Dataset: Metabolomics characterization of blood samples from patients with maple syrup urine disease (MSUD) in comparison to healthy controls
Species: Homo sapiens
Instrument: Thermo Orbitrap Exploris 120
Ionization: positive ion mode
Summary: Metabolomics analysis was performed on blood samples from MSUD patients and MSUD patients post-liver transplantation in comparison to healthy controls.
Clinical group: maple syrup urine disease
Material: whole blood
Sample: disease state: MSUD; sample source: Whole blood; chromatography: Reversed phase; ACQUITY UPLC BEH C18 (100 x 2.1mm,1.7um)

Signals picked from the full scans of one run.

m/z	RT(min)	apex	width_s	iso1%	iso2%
141.959	0.06	4.9e6	5	3	-
159.969	0.06	3.2e6	6	2	-
118.943	0.07	1.7e6	6	-	-
200.972	0.07	1.6e6	4	-	-
135.945	0.27	1.7e6	9	-	-
87.081	0.28	1.6e6	3	-	-
135.945	0.35	1.8e6	5	2	-
163.940	0.35	1.6e6	14	-	-
87.081	0.35	1.6e6	2	-	-
128.019	0.38	8.8e6	1	-	-
146.165	0.38	8.3e6	2	8	-
110.009	0.38	2.5e6	1	-	-
151.009	0.39	6.0e6	1	-	-
79.018	0.39	5.0e6	1	-	-
107.001	0.39	4.4e6	1	-	-
125.986	0.39	4.3e6	1	-	-
123.014	0.39	3.9e6	1	-	-
130.017	0.39	2.7e6	1	-	-
130.965	0.39	2.5e6	1	-	-
90.526	0.39	2.4e6	1	-	-
143.997	0.39	2.4e6	1	-	-
70.013	0.39	2.0e6	1	-	-
120.981	0.39	1.7e6	1	-	-
86.993	0.39	2.1e7	1	-	-
84.960	0.39	1.5e7	2	-	-
132.998	0.39	2.0e7	1	-	-
203.223	0.39	1.2e7	4	11	-
146.165	0.39	1.0e7	3	7	-
102.970	0.40	1.5e7	1	-	-
120.981	0.40	4.3e6	1	-	-
79.018	0.40	1.1e7	2	-	-
90.526	0.40	5.1e6	2	-	-
70.013	0.40	4.0e6	2	-	-
88.023	0.40	2.4e6	3	-	-
105.003	0.41	1.0e8	1	1	15
86.993	0.41	4.5e7	2	1	13
84.960	0.41	3.3e7	2	1	-
132.998	0.41	3.2e7	1	12	14
156.014	0.41	4.4e6	2	5	16
114.988	0.41	4.2e6	2	2	12
151.035	0.41	3.5e6	2	6	15
128.019	0.41	5.3e7	3	13	16
218.984	0.41	4.0e7	2	24	29
102.970	0.41	2.1e7	2	1	1
151.009	0.41	2.1e7	2	2	14
123.014	0.41	1.5e7	2	1	14
110.009	0.41	1.5e7	2	3	13
148.976	0.41	1.5e7	3	2	1
106.004	0.41	1.4e7	2	6	1
125.986	0.41	1.2e7	2	3	-
130.965	0.41	8.3e6	2	3	-
200.973	0.41	8.3e6	2	2	27
146.030	0.41	7.0e6	3	3	14
143.997	0.41	6.9e6	2	4	-
120.981	0.41	6.5e6	1	-	-
87.994	0.41	4.6e6	3	5	-
242.000	0.41	4.0e6	2	23	26
166.986	0.41	3.7e6	2	-	-
174.025	0.41	2.5e6	3	6	17
232.928	0.41	2.5e6	2	-	-
152.010	0.41	2.4e6	2	12	-
111.010	0.41	1.8e6	3	6	-
124.015	0.41	1.8e6	2	-	-
84.960	0.42	2.9e7	1	1	1
216.951	0.42	1.3e7	2	2	15
234.961	0.42	1.0e7	3	11	14
129.020	0.42	6.9e6	3	9	3
201.974	0.42	1.8e6	2	10	15
286.958	0.42	1.8e6	3	-	-
105.003	0.42	9.2e7	3	1	17
132.998	0.42	3.0e7	1	14	15
147.113	0.42	3.8e6	2	7	-
151.035	0.42	3.7e6	1	6	14
84.960	0.43	2.3e7	1	-	-
122.925	0.44	1.2e7	1	-	-
122.925	0.44	3.8e7	1	-	-
320.866	0.44	1.1e7	2	12	34
124.923	0.44	6.2e6	1	-	-
304.892	0.44	4.9e6	2	12	27
236.905	0.44	4.1e6	2	12	25
456.841	0.44	2.9e6	2	13	31
336.844	0.44	2.5e6	2	6	21
288.918	0.44	1.9e6	2	10	18
372.879	0.44	1.5e6	2	18	27
472.815	0.45	4.0e6	2	13	33
388.853	0.45	2.8e6	2	16	32
540.803	0.45	1.6e6	2	19	42
404.827	0.45	1.6e6	2	13	37
488.791	0.45	1.6e6	2	11	35
426.822	0.45	8.4e6	2	5	30
510.784	0.45	7.9e6	1	7	34
494.810	0.45	6.9e6	2	7	24
526.758	0.45	4.9e6	1	7	41
478.836	0.45	3.1e6	2	6	23
578.771	0.45	2.9e6	1	-	-
562.797	0.45	2.1e6	2	-	-
662.733	0.45	1.9e6	1	-	-
646.759	0.45	1.8e6	1	-	-
542.731	0.45	1.6e6	1	-	-
122.925	0.46	4.9e7	2	1	14
274.873	0.46	3.2e7	2	3	23
290.847	0.46	2.7e7	2	3	31
206.886	0.46	1.6e7	2	2	21
258.899	0.46	1.4e7	2	3	13
190.912	0.46	1.0e7	2	2	14
358.835	0.46	7.3e6	2	5	25
442.796	0.46	6.5e6	1	5	34
342.861	0.46	5.6e6	2	5	20
410.848	0.46	5.4e6	2	5	21
242.925	0.46	4.6e6	2	-	-
594.745	0.46	2.4e6	1	-	-
458.770	0.46	2.4e6	1	-	-
326.887	0.46	2.2e6	2	-	-
394.874	0.46	1.7e6	2	-	-
212.852	0.47	3.3e6	4	-	-
416.793	0.47	2.9e6	1	-	-
432.767	0.47	2.9e6	1	-	-
500.755	0.47	2.8e6	1	-	-
484.781	0.47	1.8e6	1	-	-
502.752	0.47	1.8e6	1	-	-
516.729	0.47	1.8e6	1	-	-
434.765	0.47	1.7e6	1	-	-
264.845	0.47	2.5e7	2	3	56
114.893	0.47	1.4e7	1	-	-
280.818	0.47	8.5e6	2	-	-
282.816	0.47	5.1e6	2	-	-
248.871	0.47	4.7e6	2	-	-
268.840	0.47	2.1e6	2	-	-
424.736	0.47	2.1e6	2	-	-
250.868	0.47	2.0e6	2	-	-
422.738	0.47	2.0e6	2	-	-
490.726	0.47	1.7e6	1	-	-
492.723	0.47	1.6e6	1	-	-
406.765	0.48	1.6e6	2	-	-
114.893	0.48	1.7e7	2	-	-
189.160	0.48	1.3e7	1	8	-
254.816	0.48	6.9e6	2	-	-
256.813	0.48	5.9e6	2	-	-
270.790	0.48	2.7e6	2	-	-
272.787	0.48	2.2e6	2	-	-
116.891	0.48	1.8e6	3	-	-
236.080	0.48	2.6e6	1	-	-
296.066	0.49	3.0e6	1	-	-
104.107	0.49	9.9e7	1	0	-
114.893	0.49	1.5e7	2	-	-
96.922	0.49	4.1e6	3	-	-
222.988	0.49	3.7e6	2	5	12
207.014	0.49	2.2e6	2	-	-
196.878	0.49	2.1e6	4	-	-
203.053	0.50	1.9e7	1	8	1
185.032	0.50	7.5e6	2	6	7
90.055	0.50	7.0e6	2	-	-
105.111	0.50	5.4e6	2	2	-
156.077	0.50	4.2e6	2	6	-
174.896	0.50	2.9e6	2	-	-
201.934	0.50	2.3e6	3	-	-
320.717	0.50	2.2e6	2	-	-
170.092	0.50	2.1e6	1	-	-
169.058	0.50	1.8e6	2	-	-
318.719	0.50	1.8e6	1	-	-
304.743	0.50	1.6e6	1	-	-
219.026	0.50	4.4e7	2	6	7
147.076	0.50	1.3e7	2	-	-
118.086	0.50	9.0e6	1	-	-
114.893	0.50	5.5e6	1	-	-
223.972	0.51	2.3e6	1	-	-
207.998	0.51	2.0e6	1	-	-
98.984	0.51	1.9e6	1	-	-
214.059	0.51	1.9e6	2	-	-
221.186	0.52	4.5e6	1	10	-
170.042	0.52	1.8e6	2	-	-
162.112	0.52	5.8e7	1	8	1
148.060	0.52	2.5e7	3	6	1
130.050	0.52	6.2e6	3	5	-
120.066	0.52	5.2e6	2	6	-
134.045	0.52	3.7e6	4	5	-
126.022	0.52	3.0e6	2	-	-
121.072	0.52	2.0e6	3	-	-
258.110	0.52	1.7e6	2	8	-
279.191	0.52	1.6e6	1	10	-
114.066	0.53	8.7e6	1	-	-
98.984	0.53	7.1e6	1	-	-
176.103	0.53	5.0e6	1	7	-
159.076	0.53	2.4e6	2	6	-
193.155	0.53	1.8e6	2	8	-
261.037	0.53	3.3e6	3	6	2
118.086	0.53	3.6e7	2	5	-
227.125	0.54	6.1e6	2	8	-
231.145	0.54	3.6e6	2	10	-
198.097	0.54	2.9e6	3	6	2
114.066	0.55	2.3e7	2	4	18
98.984	0.55	6.9e6	2	-	-
87.081	0.55	2.0e6	4	-	-
249.156	0.56	7.0e6	2	8	-
360.150	0.56	1.7e6	3	16	-
146.118	0.56	2.1e7	1	9	-
118.086	0.56	1.8e7	2	-	-
133.080	0.56	4.3e6	2	3	-
129.066	0.57	2.1e6	3	6	-
116.071	0.57	5.9e7	1	3	1
424.168	0.57	2.7e6	4	16	-
132.077	0.58	9.7e7	2	-	-
70.065	0.58	1.9e6	2	-	-
116.071	0.58	7.9e7	3	6	-
331.054	0.58	7.1e6	12	11	8
205.118	0.58	2.2e6	3	8	-
293.098	0.59	3.7e8	9	-	-
346.009	0.59	7.3e6	13	10	-
294.096	0.59	2.5e6	7	-	-
160.060	0.59	2.3e6	2	8	-
134.027	0.59	1.7e6	1	-	-
133.080	0.60	3.2e6	2	-	-
117.074	0.60	3.1e6	1	-	-
134.027	0.60	2.0e6	1	-	-
203.150	0.61	5.1e6	3	-	-
427.095	0.61	1.6e6	3	13	10
179.128	0.61	4.4e6	8	17	-
117.074	0.61	2.5e6	2	-	-
355.011	0.61	2.5e6	4	-	-
160.060	0.61	2.2e6	6	-	-
294.101	0.62	4.0e7	9	14	2
230.096	0.62	5.2e6	3	11	5
249.108	0.62	2.9e6	5	10	-
293.109	0.62	2.9e6	6	11	-
293.106	0.62	3.2e6	5	10	-
98.984	0.62	3.6e6	3	-	-
357.250	0.63	6.2e6	6	17	2
235.092	0.65	1.1e7	9	9	-
87.081	0.65	1.9e6	4	-	-
171.076	0.65	1.9e6	4	8	-
473.120	0.67	6.6e6	3	14	3
344.066	0.67	1.7e6	3	14	-
322.993	0.67	1.6e6	16	-	-
206.102	0.67	1.6e6	3	10	-
98.984	0.68	2.8e6	2	-	-
428.037	0.69	5.0e6	5	11	-
315.080	0.70	2.0e7	12	11	-
560.079	0.70	2.4e6	4	16	4
185.128	0.71	1.8e6	3	-	-
87.081	0.72	2.1e6	8	-	-
235.092	0.73	8.9e6	3	-	-
369.250	0.75	2.5e6	5	18	-
185.128	0.75	2.2e6	2	21	-
98.984	0.75	3.2e6	6	-	-
118.086	0.76	5.7e6	1	-	-
192.032	0.76	2.3e6	4	8	6
152.057	0.76	2.3e6	2	5	-
277.103	0.76	2.1e6	3	11	-
160.133	0.77	5.1e7	2	8	-
72.081	0.78	4.2e7	1	-	-
235.092	0.78	5.6e6	4	-	-
72.081	0.79	4.8e7	1	3	-
118.086	0.79	2.4e8	2	6	-
72.081	0.79	5.2e7	1	2	-
206.152	0.80	3.1e6	2	5	-
274.103	0.80	2.2e6	2	16	-
191.048	0.80	2.2e6	2	6	3
72.081	0.81	5.0e7	2	-	-
696.118	0.81	1.5e7	2	20	4
466.134	0.81	7.9e6	1	16	2
242.562	0.81	5.1e6	2	2	-
484.117	0.81	3.3e6	1	16	8
175.108	0.81	3.3e6	1	11	-
233.113	0.81	1.7e6	2	13	-
118.086	0.81	1.9e8	2	-	-
348.070	0.81	1.9e8	2	11	1
189.123	0.81	3.7e6	1	12	-
186.112	0.81	2.1e6	2	8	-
148.097	0.81	1.7e6	1	8	-
349.054	0.82	9.7e7	5	11	2
364.065	0.82	1.9e7	2	11	2
203.139	0.82	1.7e7	3	10	-
137.046	0.82	1.1e7	2	-	-
130.086	0.82	8.5e6	2	6	-
242.642	0.82	3.7e6	2	24	-
712.113	0.82	3.4e6	2	26	6
372.545	0.82	2.6e6	3	23	-
169.036	0.82	2.2e7	4	5	1
697.102	0.82	1.9e7	4	26	5
157.097	0.82	3.9e6	3	7	-
517.083	0.82	3.2e6	3	15	3
137.046	0.83	1.1e7	2	-	-
192.159	0.83	1.6e6	3	11	-
204.123	0.84	7.4e7	2	10	1
221.059	0.85	1.7e6	4	18	-
123.055	0.86	6.4e7	1	0	-
371.036	0.86	1.7e6	4	10	-
137.046	0.86	6.2e7	1	-	-
123.055	0.87	7.2e7	2	7	-
485.093	0.87	4.7e6	1	15	-
656.139	0.87	2.0e6	2	23	-
259.094	0.87	1.9e6	2	10	-
137.046	0.88	1.8e8	1	6	-
150.058	0.88	4.0e7	2	6	5
308.091	0.88	3.6e7	2	11	4
273.084	0.88	1.2e7	2	11	-
133.032	0.88	4.5e6	2	7	5
286.097	0.88	3.8e6	2	12	6
138.043	0.88	2.8e6	1	6	-
104.053	0.88	2.1e6	2	-	-
349.073	0.88	1.6e6	1	14	-
200.092	0.88	2.1e6	2	12	2
332.075	0.88	1.9e6	2	15	-
102.128	0.88	1.6e6	2	5	-
247.129	0.89	5.1e6	2	12	-
251.070	0.89	1.6e6	2	12	6
229.155	0.89	2.6e7	2	11	1
137.046	0.90	6.6e7	2	-	-
130.050	0.92	9.2e6	1	-	-
274.092	0.93	6.3e6	3	13	1
241.155	0.93	1.2e7	6	13	1
130.050	0.93	2.2e7	2	6	1
235.092	0.93	2.8e6	2	-	-
259.092	0.94	1.7e6	2	10	-
262.129	0.94	1.9e7	2	12	1
90.526	0.95	2.3e6	4	-	-
344.091	0.96	2.6e6	4	13	4
90.526	0.98	2.4e6	2	-	-
346.009	0.98	2.2e6	9	-	-
79.018	1.01	1.6e6	9	-	-
99.512	1.01	1.6e6	5	-	-
183.084	1.02	5.3e6	1	-	-
90.526	1.02	2.9e6	9	-	-
182.081	1.03	6.5e7	3	10	1
165.055	1.03	1.2e7	2	10	-
136.076	1.03	2.5e6	3	-	-
68.129	1.03	4.8e6	1	-	-
616.157	1.05	2.6e6	5	21	-
275.567	1.05	1.9e6	5	-	-
307.083	1.06	9.3e8	5	26	-
130.050	1.06	2.2e6	4	-	-
298.570	1.06	2.1e6	4	33	-
613.159	1.06	1.4e8	4	24	7
68.129	1.06	7.5e6	2	-	-
320.091	1.06	4.2e6	3	17	-
919.236	1.06	2.9e6	3	74	-
76.771	1.06	2.6e6	5	-	-
484.117	1.07	4.3e6	5	17	-
68.241	1.07	1.6e6	4	-	-
309.083	1.07	2.4e6	5	19	-
202.078	1.07	2.4e6	67	-	-
130.050	1.08	1.7e6	3	-	-
326.057	1.09	2.6e6	11	-	-
235.092	1.09	3.9e6	16	-	-
165.055	1.10	4.5e6	3	-	-
307.579	1.10	2.1e6	3	-	-
158.961	1.10	1.7e6	11	-	-
315.080	1.15	1.7e7	21	10	-
165.055	1.15	1.8e6	2	-	-
90.526	1.16	2.7e6	4	-	-
359.107	1.16	1.8e6	4	24	-
158.961	1.16	2.3e6	4	3	-
403.233	1.17	2.0e6	63	-	-
79.018	1.17	1.6e6	7	-	-
86.097	1.18	3.6e6	2	-	-
132.102	1.18	2.1e7	2	-	-
86.097	1.20	1.6e7	1	-	-
132.102	1.22	1.5e8	2	0	-
86.097	1.22	3.2e7	1	4	-
133.105	1.22	9.7e6	4	3	-
86.097	1.23	3.1e7	1	5	-
235.092	1.23	2.2e6	5	-	-
132.102	1.24	1.3e8	2	-	-
86.097	1.24	2.8e7	3	-	-
202.078	1.25	1.7e6	19	-	-
132.102	1.26	8.4e7	2	0	-
158.961	1.27	2.6e6	3	-	-
86.097	1.29	1.3e7	1	-	-
90.526	1.29	2.2e6	3	-	-
158.961	1.30	2.4e6	1	-	-
79.018	1.31	1.8e6	5	-	-
158.961	1.33	2.3e6	2	-	-
90.526	1.34	2.1e6	6	-	-
86.097	1.34	2.0e7	1	-	-
132.102	1.35	1.4e8	1	-	-
176.038	1.35	2.1e6	2	7	6
176.038	1.36	2.2e6	1	6	5
86.097	1.37	3.3e7	2	5	-
132.102	1.37	1.8e8	2	7	-
86.097	1.38	2.9e7	2	5	-
132.102	1.39	1.5e8	2	-	-
86.097	1.39	3.3e7	3	-	-
388.110	1.41	3.1e6	8	-	-
132.102	1.43	8.3e7	1	-	-
86.097	1.44	1.4e7	2	-	-
79.018	1.45	1.7e6	9	-	-
86.097	1.45	1.5e7	4	-	-
132.102	1.46	7.2e7	3	-	-
86.097	1.48	8.2e6	1	-	-
86.097	1.49	7.2e6	2	-	-
158.961	1.52	2.6e6	10	-	-
346.009	1.52	2.2e6	20	-	-
235.092	1.52	2.0e6	11	-	-
186.956	1.55	1.8e6	4	-	-
188.116	1.57	8.0e7	1	-	-
327.597	1.57	3.7e7	1	28	-
388.110	1.57	4.3e6	1	28	-
245.629	1.57	3.2e6	1	17	-
336.104	1.57	3.1e6	1	-	-
328.595	1.57	2.7e6	1	39	-
